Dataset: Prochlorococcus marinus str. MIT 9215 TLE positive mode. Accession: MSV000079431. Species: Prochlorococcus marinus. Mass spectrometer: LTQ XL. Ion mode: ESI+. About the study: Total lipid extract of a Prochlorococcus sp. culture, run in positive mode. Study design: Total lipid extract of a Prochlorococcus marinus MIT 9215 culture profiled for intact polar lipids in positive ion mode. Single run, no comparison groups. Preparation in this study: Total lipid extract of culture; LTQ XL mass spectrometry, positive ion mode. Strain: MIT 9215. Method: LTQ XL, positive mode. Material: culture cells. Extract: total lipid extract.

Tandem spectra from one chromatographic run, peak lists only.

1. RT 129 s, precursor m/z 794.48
493.502:91
494.437:169
495.513:108
496.490:70
508.486:169
521.512:616
522.502:999
523.521:337
533.586:68
535.469:172
536.538:70
547.615:147
548.683:152
549.603:224
550.500:328
775.552:88
776.681:110
792.853:415

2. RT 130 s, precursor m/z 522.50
219.123:40
220.168:60
258.201:54
283.110:65
285.209:999
286.331:557
299.217:121
300.245:183
311.309:45
313.348:347
314.312:210
340.140:44
429.125:47

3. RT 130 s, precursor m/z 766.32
285.234:82
465.398:107
467.482:238
493.419:768
494.451:135
495.451:999
507.486:329
519.541:94
520.823:79
521.527:676
522.636:158
523.523:356
535.499:135
549.549:228
599.535:95
747.466:82
749.601:678
764.806:91

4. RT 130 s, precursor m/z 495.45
137.036:235
183.002:167
198.156:90
211.096:999
221.030:49
225.244:93
257.265:372
258.159:484
270.278:200
271.233:552
285.308:546
286.180:281
287.103:183
314.305:113

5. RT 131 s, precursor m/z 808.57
508.552:101
509.513:228
510.562:153
521.510:145
522.560:178
523.486:132
534.493:151
535.500:809
536.469:999
537.600:501
548.537:166
549.470:342
550.615:330
561.514:88
562.557:143
563.488:214
564.508:137
806.871:177

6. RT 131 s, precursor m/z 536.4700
163.081:43
223.271:73
225.186:66
271.097:77
285.238:111
297.320:94
299.248:999
300.337:467
313.277:575
314.335:196
327.255:118

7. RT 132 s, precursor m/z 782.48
481.500:79
482.405:145
496.599:84
507.653:84
508.431:191
509.421:491
510.509:999
521.502:161
522.591:261
523.533:304
524.548:342
535.489:135
536.535:372
537.513:188
538.637:222
550.553:91
764.268:87
780.870:345

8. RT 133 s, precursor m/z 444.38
145.085:186
159.033:99
171.143:175
177.145:165
185.120:147
197.166:245
215.178:121
225.208:88
239.219:97
241.266:196
254.236:133
255.315:82
267.254:106
293.274:97
321.323:999
351.378:114
388.400:264
429.466:335

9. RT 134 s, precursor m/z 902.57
601.533:491
602.842:319
603.595:999
604.604:93
883.811:238
884.817:157
885.808:128

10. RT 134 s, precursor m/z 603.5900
189.071:50
205.195:44
245.260:47
247.118:520
265.285:999
321.399:286
339.325:763
511.408:80
528.643:108
529.521:348
545.977:47
546.682:135

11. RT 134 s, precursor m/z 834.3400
266.988:177
268.078:104
281.089:356
282.098:205
341.130:106
355.093:999
356.123:819
357.078:130
429.122:116
430.081:102
504.045:113
535.506:209
547.555:106
561.482:367
562.497:158
563.564:94
575.600:123
815.682:102

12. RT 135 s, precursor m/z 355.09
266.991:999
268.035:433
284.895:147
286.008:61
339.117:46

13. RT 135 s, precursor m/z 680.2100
383.301:66
552.553:58
566.414:48
623.319:68
660.487:44
661.555:111
662.658:105
663.480:999

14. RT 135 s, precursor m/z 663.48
495.465:42
525.691:47
551.379:549
606.444:149
607.421:999
619.354:45

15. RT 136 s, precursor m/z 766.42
271.197:87
285.193:80
465.533:89
467.416:164
493.379:534
494.549:104
495.559:572
507.494:180
509.528:189
521.463:484
522.519:81
523.469:161
535.589:73
549.388:160
599.586:124
667.523:126
749.750:999
764.717:89

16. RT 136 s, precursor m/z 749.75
229.144:376
297.337:447
306.204:446
339.306:474
353.373:476
395.386:560
475.454:406
487.419:360
520.358:372
543.329:859
545.574:724
557.658:403
583.599:418
599.492:511
625.326:684
627.729:651
639.750:999
653.794:571

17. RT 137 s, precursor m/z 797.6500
495.383:74
515.383:42
523.532:999
524.555:142
525.389:55
536.752:72
537.507:359
551.501:588
552.506:90
565.627:103
578.577:72
699.801:40
761.296:41
778.676:61
779.498:42
780.848:40

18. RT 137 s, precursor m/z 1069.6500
355.111:224
369.088:249
577.394:267
663.437:248
664.301:546
665.385:388
771.560:269
803.943:216
930.640:303
1034.080:441
1036.438:216
1037.674:311
1038.719:313
1050.393:510
1051.296:487
1052.032:792
1053.123:607
1068.145:999

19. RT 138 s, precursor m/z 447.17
141.044:127
148.964:999
167.005:298
274.996:41
288.851:56
307.179:247

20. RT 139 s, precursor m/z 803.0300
409.441:71
413.322:999
424.514:90
498.007:68
505.393:105
545.506:92
547.542:96
561.703:81
573.250:124
577.674:72
691.127:209
701.820:97
746.820:68
780.426:103
783.741:102
784.605:69
785.827:179
788.940:106

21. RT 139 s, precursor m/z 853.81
551.565:534
552.556:279
553.606:142
565.554:215
566.561:117
577.764:62
578.719:203
579.624:999
580.599:330
581.591:42
593.478:118
594.497:50
597.549:42
607.643:95
835.749:99
851.866:49

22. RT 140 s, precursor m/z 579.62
164.973:248
219.154:201
221.252:546
222.013:641
235.265:210
238.923:999
240.268:242
245.237:290
248.255:191
249.268:792
254.237:295
267.031:622
295.238:596
313.163:403
341.128:226
343.283:352
357.408:334
464.981:290

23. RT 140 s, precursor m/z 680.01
255.251:195
283.213:999
284.169:135
566.553:60
661.350:161
662.383:42
663.480:107

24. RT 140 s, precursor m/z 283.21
82.997:44
89.006:631
133.033:619
177.034:999
195.114:522
208.203:40
221.207:71
239.168:171

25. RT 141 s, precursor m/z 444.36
145.095:128
159.151:69
171.108:134
177.204:95
183.027:81
185.160:94
197.101:242
211.183:74
215.252:113
223.229:66
225.216:83
241.255:188
254.317:109
267.320:135
305.341:87
321.363:999
388.441:281
429.410:304

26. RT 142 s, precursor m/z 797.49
227.170:60
416.371:70
516.491:80
523.500:999
524.536:305
525.561:105
537.508:428
543.552:122
544.829:79
551.508:431
552.451:61
559.627:64
578.544:272
713.879:78
779.842:110
780.819:102
781.647:72
795.793:593

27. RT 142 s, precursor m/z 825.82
523.432:99
537.549:154
551.516:999
552.534:123
553.579:60
565.499:141
579.592:117
825.828:46

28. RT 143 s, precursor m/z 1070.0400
669.094:332
677.861:221
736.649:214
760.128:199
790.421:515
791.418:226
895.654:209
896.743:270
905.705:264
995.587:376
1009.301:202
1012.392:214
1036.682:191
1037.781:216
1038.555:342
1050.455:556
1051.389:257
1068.169:999

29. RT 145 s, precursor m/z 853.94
523.606:67
541.455:159
542.429:73
551.547:679
552.595:328
553.631:134
556.450:80
565.584:256
566.636:70
575.352:69
578.741:242
579.620:999
580.554:259
593.643:81
607.668:73
822.726:118
834.897:56
835.687:62

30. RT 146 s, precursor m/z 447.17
140.962:123
148.971:999
167.002:300
288.787:54
307.091:298

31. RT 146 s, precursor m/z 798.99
391.034:433
486.504:245
518.510:284
523.331:217
524.608:280
531.652:222
543.400:431
552.413:284
560.674:396
562.672:236
578.665:999
579.611:507
596.693:306
672.303:232
688.824:261
728.548:452
743.527:241
781.565:418

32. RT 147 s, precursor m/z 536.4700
239.121:258
281.036:73
321.365:75
378.666:42
379.285:250
413.385:78
444.375:999
445.291:73
480.367:51
519.225:153

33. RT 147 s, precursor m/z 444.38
145.150:474
157.096:382
159.013:340
171.101:464
177.137:286
183.131:417
185.118:417
197.197:993
199.158:231
215.171:333
225.237:504
229.227:282
241.238:768
254.227:475
267.231:298
294.340:258
388.443:879
429.417:999

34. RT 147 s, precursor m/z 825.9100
283.287:47
523.527:94
524.458:58
537.486:112
545.691:44
546.374:46
547.396:59
548.447:55
551.493:999
552.503:166
553.492:64
565.655:161
571.381:87
579.642:63
738.635:45
739.791:53
793.802:86
807.837:97

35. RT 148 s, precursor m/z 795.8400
285.214:104
440.165:114
486.881:125
513.446:122
521.504:239
522.579:174
523.503:581
524.432:289
528.056:121
535.306:288
549.601:193
551.636:172
577.595:162
682.721:138
764.740:112
777.201:216
778.117:317
795.845:999

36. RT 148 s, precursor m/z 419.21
126.905:350
148.952:999
167.027:50
275.023:729
293.157:445
401.273:402
402.244:89

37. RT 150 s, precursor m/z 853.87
541.425:455
542.399:144
551.472:598
552.517:192
553.615:258
556.340:240
565.551:189
574.362:161
575.283:128
578.583:192
579.592:999
580.556:128
593.677:100
821.582:123
822.676:327
823.671:148
834.623:131
835.618:121

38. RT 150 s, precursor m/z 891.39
553.304:324
581.198:330
611.225:59
612.298:344
613.261:999
614.312:48

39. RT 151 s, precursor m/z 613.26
479.258:267
552.355:69
553.284:999
580.416:191
581.294:822

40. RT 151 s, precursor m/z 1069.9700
742.243:335
758.249:324
759.443:617
790.239:672
791.414:822
792.328:388
902.992:287
921.328:259
971.332:268
979.586:258
1006.677:303
1007.895:295
1009.179:794
1011.727:340
1036.129:855
1038.289:999
1052.205:526
1068.171:641

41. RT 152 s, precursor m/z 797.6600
415.201:383
518.393:121
519.286:99
523.511:999
524.612:223
525.508:122
537.600:461
538.602:111
543.576:119
551.691:338
565.568:112
578.687:364
721.949:140
727.439:99
764.612:152
765.479:98
778.364:311
781.092:130

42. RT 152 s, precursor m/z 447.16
141.028:100
148.979:999
166.929:283
288.849:54
307.016:275

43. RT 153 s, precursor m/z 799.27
449.425:458
521.399:849
534.505:414
540.196:507
552.215:504
552.882:612
553.748:577
556.502:385
578.512:629
579.622:744
626.617:724
669.611:852
716.455:730
753.817:437
756.628:485
767.700:496
780.723:886
781.651:999

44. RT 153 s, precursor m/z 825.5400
283.237:190
284.333:210
514.339:127
523.732:202
524.697:138
537.634:293
546.340:247
547.318:145
549.597:131
551.542:999
552.625:302
566.407:146
569.474:145
579.691:159
740.705:132
805.977:116
806.873:130
823.965:705

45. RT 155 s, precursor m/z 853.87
541.380:999
542.484:337
551.507:879
552.509:298
553.504:181
556.386:531
565.511:396
573.460:159
574.365:303
575.383:350
578.732:259
579.580:982
580.554:352
597.324:184
821.749:292
822.687:590
823.688:325
834.934:205

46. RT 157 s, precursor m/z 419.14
126.958:284
148.969:999
166.976:53
274.998:626
293.013:421
401.154:360
402.315:62

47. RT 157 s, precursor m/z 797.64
415.261:196
515.432:251
523.537:999
526.461:190
537.579:299
538.521:158
551.533:721
578.642:497
586.415:107
612.602:118
624.366:311
639.274:107
720.522:114
726.617:109
764.713:234
779.250:277
779.910:192
780.801:184

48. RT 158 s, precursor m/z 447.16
140.922:114
148.953:999
166.938:310
288.870:53
307.128:333

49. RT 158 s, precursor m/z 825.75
269.259:88
283.190:62
415.411:69
523.601:141
524.749:106
537.594:142
546.520:92
547.350:114
551.582:999
552.651:145
553.659:107
565.590:62
569.442:83
579.536:96
740.560:149
792.687:126
806.754:115
807.612:57

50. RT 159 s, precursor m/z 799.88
239.098:410
265.118:258
297.279:454
391.127:427
422.418:288
521.171:257
524.563:439
525.363:425
539.125:292
553.643:355
578.620:459
579.526:752
691.598:284
766.326:313
770.417:276
780.586:371
781.407:903
782.766:999

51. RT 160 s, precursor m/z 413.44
170.875:80
189.042:112
301.151:999
302.206:150

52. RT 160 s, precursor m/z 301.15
171.004:999
172.028:82
189.011:838
189.956:107

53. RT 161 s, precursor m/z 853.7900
541.485:868
542.456:218
551.508:467
552.600:270
556.344:431
565.538:136
566.681:152
574.405:210
575.288:275
578.673:243
579.573:999
580.625:288
593.536:157
821.600:174
822.651:691
823.732:232
834.772:138
836.696:172

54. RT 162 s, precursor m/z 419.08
126.974:331
148.951:999
167.012:46
274.770:855
293.077:419
401.199:436
402.355:90

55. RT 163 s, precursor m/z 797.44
283.220:142
361.419:182
415.342:471
416.341:127
449.214:141
515.485:130
523.531:999
537.617:313
539.673:144
551.596:358
555.445:129
565.408:162
578.767:335
617.305:162
739.576:151
774.988:136
779.180:203
795.873:854

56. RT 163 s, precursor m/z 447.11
141.024:114
148.954:999
166.949:305
302.791:49
306.969:298

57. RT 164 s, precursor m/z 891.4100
553.244:299
581.252:268
611.421:79
612.342:402
613.219:999
614.270:59

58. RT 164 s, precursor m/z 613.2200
479.202:310
552.363:78
553.269:999
554.344:48
580.417:211
581.290:717
582.364:56

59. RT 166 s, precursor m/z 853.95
283.276:333
463.398:431
541.358:549
542.524:740
551.493:555
552.336:424
556.524:807
574.407:626
579.736:574
680.552:379
721.431:276
753.552:421
779.577:236
821.433:516
822.681:999
823.648:424
836.422:253
837.102:461

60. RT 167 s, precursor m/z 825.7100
283.227:80
415.278:81
498.498:99
521.060:75
523.650:206
530.570:75
537.463:165
538.599:93
551.614:999
552.663:701
553.683:133
565.524:177
579.728:138
753.962:84
780.687:79
793.464:88
808.676:87
824.120:195

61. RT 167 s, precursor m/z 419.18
127.079:358
148.942:999
166.929:53
274.299:284
275.005:698
293.108:344
401.234:225
402.321:58

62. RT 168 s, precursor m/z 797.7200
408.215:582
496.576:629
514.089:520
518.049:999
523.201:488
524.537:693
530.785:514
537.557:572
538.559:629
551.651:891
578.685:462
684.571:571
686.649:428
697.598:465
736.849:741
740.601:886
742.795:935
753.762:572

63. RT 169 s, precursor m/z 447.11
140.997:107
148.947:999
166.999:272
302.840:44
307.063:265

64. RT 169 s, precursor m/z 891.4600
553.287:342
554.281:49
581.287:241
611.273:61
612.343:426
613.250:999
614.256:70
831.385:42

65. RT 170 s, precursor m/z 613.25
479.241:336
539.247:41
552.549:115
553.275:999
554.330:45
580.396:234
581.272:785
582.331:57

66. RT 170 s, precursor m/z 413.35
170.940:92
189.055:107
301.166:999
302.175:157

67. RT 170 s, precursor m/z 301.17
171.009:801
171.907:72
188.990:999
190.024:114

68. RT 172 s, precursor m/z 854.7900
541.235:816
542.280:270
544.451:134
552.480:188
556.401:393
557.495:275
558.919:249
575.373:999
576.403:322
577.401:232
578.506:226
597.559:232
807.581:148
821.666:522
822.719:920
823.739:575
836.232:526
837.314:155

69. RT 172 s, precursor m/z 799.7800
267.149:385
311.365:396
451.542:453
456.359:425
510.273:361
520.524:760
521.466:417
522.394:441
524.275:369
544.305:648
578.628:999
579.587:814
728.708:478
740.719:406
749.513:453
768.395:764
781.534:907
782.674:653

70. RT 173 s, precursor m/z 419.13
126.897:327
148.994:999
167.012:83
274.739:876
293.099:410
401.251:173
402.306:49

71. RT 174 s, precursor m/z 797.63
221.114:107
297.357:160
415.267:410
523.435:999
525.783:107
537.452:279
541.334:160
551.464:221
556.570:121
568.611:122
660.375:167
736.401:161
738.371:104
740.415:125
761.495:127
764.856:218
778.824:545
779.586:325

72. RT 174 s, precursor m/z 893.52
553.312:157
554.306:125
555.342:60
581.268:141
582.278:94
612.521:461
613.334:999
614.310:595
615.286:205

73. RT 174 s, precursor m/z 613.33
479.305:304
480.282:162
481.269:69
553.252:999
554.223:463
580.222:150
581.236:604
582.268:219

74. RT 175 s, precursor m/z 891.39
553.270:359
581.198:230
611.586:122
612.488:797
613.287:999
831.377:43
